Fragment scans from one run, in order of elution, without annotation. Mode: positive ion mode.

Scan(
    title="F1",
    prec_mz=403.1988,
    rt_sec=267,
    peak_list=[(93.072, 258), (107.082, 264), (123.865, 251), (181.097, 219), (189.161, 200), (239.127, 999), (239.189, 122), (240.128, 226), (240.808, 148), (242.906, 122), (245.129, 174), (247.193, 226), (275.210, 322), (338.916, 271), (342.196, 271), (383.153, 303), (384.268, 168), (385.188, 264), (400.368, 232), (401.144, 226), (401.232, 309), (401.356, 245)]
)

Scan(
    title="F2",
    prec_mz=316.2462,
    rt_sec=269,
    peak_list=[(109.075, 77), (127.075, 72), (155.134, 75), (161.128, 72), (194.986, 84), (209.208, 96), (210.006, 62), (218.748, 84), (251.158, 74), (254.916, 75), (256.226, 101), (257.177, 127), (258.171, 79), (259.124, 85), (261.115, 79), (262.148, 62), (267.938, 69), (273.112, 84), (288.163, 77), (301.192, 107), (305.683, 90), (316.245, 999)]
)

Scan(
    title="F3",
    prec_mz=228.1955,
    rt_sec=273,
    peak_list=[(95.084, 293), (97.098, 300), (108.081, 323), (109.104, 240), (133.101, 300), (137.091, 218), (145.151, 308), (145.932, 210), (147.112, 338), (175.150, 999), (175.181, 105), (176.156, 526), (183.046, 330), (191.178, 308), (193.162, 315), (194.160, 473), (211.168, 315), (212.174, 270), (226.124, 376), (228.192, 563)]
)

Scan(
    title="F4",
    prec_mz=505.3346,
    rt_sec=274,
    peak_list=[(151.112, 163), (209.121, 156), (243.949, 146), (250.174, 309), (263.122, 190), (301.231, 129), (351.159, 129), (368.227, 88), (406.065, 95), (419.229, 136), (446.232, 116), (449.256, 122), (453.557, 126), (462.296, 136), (468.311, 177), (473.875, 221), (488.936, 146), (491.262, 200), (503.241, 187), (503.294, 166), (503.477, 187), (505.335, 999)]
)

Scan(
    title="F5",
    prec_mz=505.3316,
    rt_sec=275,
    peak_list=[(139.073, 123), (226.974, 100), (229.099, 108), (256.160, 100), (264.143, 103), (277.154, 100), (277.178, 114), (279.149, 100), (281.138, 100), (299.200, 114), (306.863, 138), (351.167, 129), (374.198, 100), (393.771, 141), (405.224, 105), (435.173, 94), (448.830, 173), (467.295, 97), (473.360, 94), (491.280, 138), (503.080, 97), (505.332, 999)]
)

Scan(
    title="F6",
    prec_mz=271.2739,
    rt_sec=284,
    peak_list=[(137.145, 93), (155.968, 77), (158.965, 69), (172.141, 81), (205.159, 93), (208.885, 87), (211.204, 99), (212.897, 81), (222.217, 79), (224.126, 97), (229.217, 71), (231.046, 79), (233.193, 75), (240.230, 205), (240.267, 99), (243.222, 99), (249.121, 109), (254.252, 138), (255.256, 81), (262.718, 105), (269.167, 89), (271.272, 999)]
)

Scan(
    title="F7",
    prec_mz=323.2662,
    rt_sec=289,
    peak_list=[(97.128, 135), (117.058, 89), (152.068, 117), (165.088, 85), (175.125, 109), (219.133, 91), (231.149, 102), (245.175, 91), (247.239, 78), (260.272, 87), (262.213, 819), (263.212, 85), (264.215, 148), (276.919, 80), (279.019, 78), (280.817, 91), (305.254, 109), (307.187, 78), (308.256, 80), (310.191, 85), (321.205, 98), (323.266, 999)]
)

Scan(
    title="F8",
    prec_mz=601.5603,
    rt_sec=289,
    peak_list=[(126.101, 200), (162.074, 164), (171.129, 235), (236.126, 195), (240.229, 781), (241.236, 422), (251.015, 164), (277.217, 173), (295.164, 200), (301.283, 999), (303.303, 169), (312.203, 195), (325.163, 249), (333.165, 218), (333.223, 186), (363.112, 213), (376.222, 209), (383.179, 209), (419.273, 191), (538.230, 164), (569.316, 164), (571.298, 262)]
)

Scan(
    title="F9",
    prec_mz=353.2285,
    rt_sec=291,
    peak_list=[(130.156, 192), (138.981, 179), (145.017, 142), (159.968, 147), (163.117, 133), (177.003, 234), (180.981, 179), (187.042, 183), (242.072, 192), (243.054, 170), (245.032, 197), (245.066, 197), (251.063, 261), (265.153, 156), (266.136, 142), (278.129, 211), (285.166, 197), (333.212, 220), (350.264, 211), (351.155, 170), (351.256, 247), (353.232, 999)]
)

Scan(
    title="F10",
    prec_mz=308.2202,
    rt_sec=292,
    peak_list=[(119.853, 160), (123.039, 168), (123.984, 142), (126.031, 194), (149.013, 130), (150.052, 142), (172.096, 138), (203.924, 190), (216.027, 186), (220.065, 142), (221.105, 194), (221.870, 179), (235.139, 142), (238.069, 149), (245.197, 212), (264.152, 149), (275.212, 142), (289.187, 168), (305.171, 149), (306.180, 153), (306.243, 168), (308.219, 999)]
)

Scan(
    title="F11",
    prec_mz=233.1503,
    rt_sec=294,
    peak_list=[(115.073, 373), (137.099, 259), (175.099, 199), (185.098, 319), (191.095, 138), (205.157, 247), (217.933, 193), (231.101, 175), (231.140, 265), (233.149, 999)]
)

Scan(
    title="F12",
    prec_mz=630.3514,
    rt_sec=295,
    peak_list=[(107.972, 127), (121.102, 104), (171.140, 296), (195.053, 133), (207.094, 148), (221.132, 130), (226.950, 119), (262.119, 136), (303.144, 142), (316.284, 119), (319.180, 127), (357.194, 163), (411.215, 160), (536.122, 116), (565.306, 107), (575.311, 122), (626.847, 125), (627.251, 107), (627.340, 216), (628.261, 139), (628.428, 139), (630.346, 999)]
)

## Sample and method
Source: Homo sapiens
Instrument: maXis
Preparation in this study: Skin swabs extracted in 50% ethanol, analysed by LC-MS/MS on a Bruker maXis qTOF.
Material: facial skin swab
Time: day 6
Data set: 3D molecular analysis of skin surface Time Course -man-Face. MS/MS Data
